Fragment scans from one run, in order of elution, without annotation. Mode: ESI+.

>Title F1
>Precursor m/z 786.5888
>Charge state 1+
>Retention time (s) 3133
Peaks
184.0189 [100]
185.0761 [30]
186.0230 [9]
645.5214 [39]
743.4863 [49]
//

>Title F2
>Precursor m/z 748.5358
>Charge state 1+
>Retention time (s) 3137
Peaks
183.9845 [83]
185.1576 [29]
186.0885 [7]
361.3420 [22]
362.2654 [9]
386.3270 [4]
388.3605 [100]
389.2484 [36]
541.4082 [4]
608.5149 [6]
624.6239 [5]
625.6305 [6]
651.6090 [10]
693.2399 [5]
730.8110 [7]
731.5900 [30]
748.5273 [8]
//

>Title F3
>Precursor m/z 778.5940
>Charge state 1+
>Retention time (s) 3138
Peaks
184.0823 [100]
510.1151 [7]
//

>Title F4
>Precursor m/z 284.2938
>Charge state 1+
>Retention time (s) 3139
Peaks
100.0404 [9]
109.1406 [4]
116.1020 [5]
128.9493 [6]
135.1743 [6]
142.1714 [15]
155.9441 [5]
171.1117 [36]
212.2401 [7]
228.2511 [19]
247.2542 [17]
248.2454 [58]
249.2447 [60]
266.2698 [100]
267.3186 [62]
//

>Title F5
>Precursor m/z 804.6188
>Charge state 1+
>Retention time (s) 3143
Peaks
117.9971 [5]
146.9816 [48]
163.1717 [5]
184.0732 [99]
198.0892 [12]
202.9836 [6]
214.7557 [7]
263.3110 [6]
282.1779 [5]
323.8047 [7]
370.2912 [6]
441.4792 [6]
476.2723 [6]
543.1394 [6]
599.5109 [8]
621.4861 [100]
633.3065 [7]
649.5123 [8]
651.5084 [10]
739.7958 [7]
745.4753 [16]
758.5366 [6]
//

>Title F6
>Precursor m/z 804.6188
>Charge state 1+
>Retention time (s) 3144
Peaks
198.0301 [10]
293.3573 [40]
340.2545 [12]
447.5123 [21]
469.4218 [24]
524.4901 [13]
560.5476 [9]
618.1925 [6]
651.6050 [38]
654.1257 [14]
674.7866 [7]
732.1067 [15]
745.6338 [100]
748.9504 [24]
749.6714 [8]
786.6244 [22]
//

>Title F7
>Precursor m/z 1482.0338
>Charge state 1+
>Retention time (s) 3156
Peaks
120.9008 [6]
135.9757 [5]
184.0731 [100]
219.2136 [6]
236.9705 [6]
436.4789 [6]
469.0644 [5]
499.8214 [7]
518.6640 [6]
546.3986 [6]
599.4988 [13]
600.5226 [7]
601.5128 [7]
649.4975 [12]
653.0779 [6]
720.9454 [6]
781.4489 [5]
888.8525 [6]
915.1792 [6]
1160.2490 [6]
1298.4176 [16]
1459.0089 [6]
//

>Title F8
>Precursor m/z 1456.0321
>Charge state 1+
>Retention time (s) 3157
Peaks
543.0440 [4]
575.3870 [23]
599.6033 [91]
671.3671 [9]
716.4257 [94]
740.6700 [100]
1152.1027 [8]
1165.9114 [9]
1282.5194 [12]
//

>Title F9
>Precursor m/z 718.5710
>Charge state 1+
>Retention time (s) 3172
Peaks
184.0562 [100]
297.2232 [23]
377.0091 [24]
378.2039 [23]
527.6833 [17]
621.5617 [79]
622.2931 [33]
627.7600 [24]
647.7399 [6]
659.9683 [39]
675.6663 [25]
712.4286 [20]
//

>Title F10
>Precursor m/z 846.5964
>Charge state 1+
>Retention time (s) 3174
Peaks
183.9986 [100]
661.7233 [4]
787.6466 [12]
828.6544 [4]
//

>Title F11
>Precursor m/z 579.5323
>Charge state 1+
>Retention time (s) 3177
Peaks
137.0901 [6]
193.0888 [2]
221.2518 [5]
249.3069 [1]
267.3046 [14]
477.7661 [3]
579.5389 [100]
//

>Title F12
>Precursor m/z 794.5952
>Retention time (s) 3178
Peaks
184.0014 [100]
184.9953 [26]
185.9616 [11]
611.5511 [10]
735.4503 [37]
//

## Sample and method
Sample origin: Mus musculus
Mass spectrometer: LTQ Orbitrap Velos
Treatment: West Nile virus E218A mutant
Method: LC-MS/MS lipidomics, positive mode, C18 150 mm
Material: brain cortex
Strain: C57BL/6J
Time: 2 days
Extract: MPLEx chloroform/methanol, lipid phase
Study: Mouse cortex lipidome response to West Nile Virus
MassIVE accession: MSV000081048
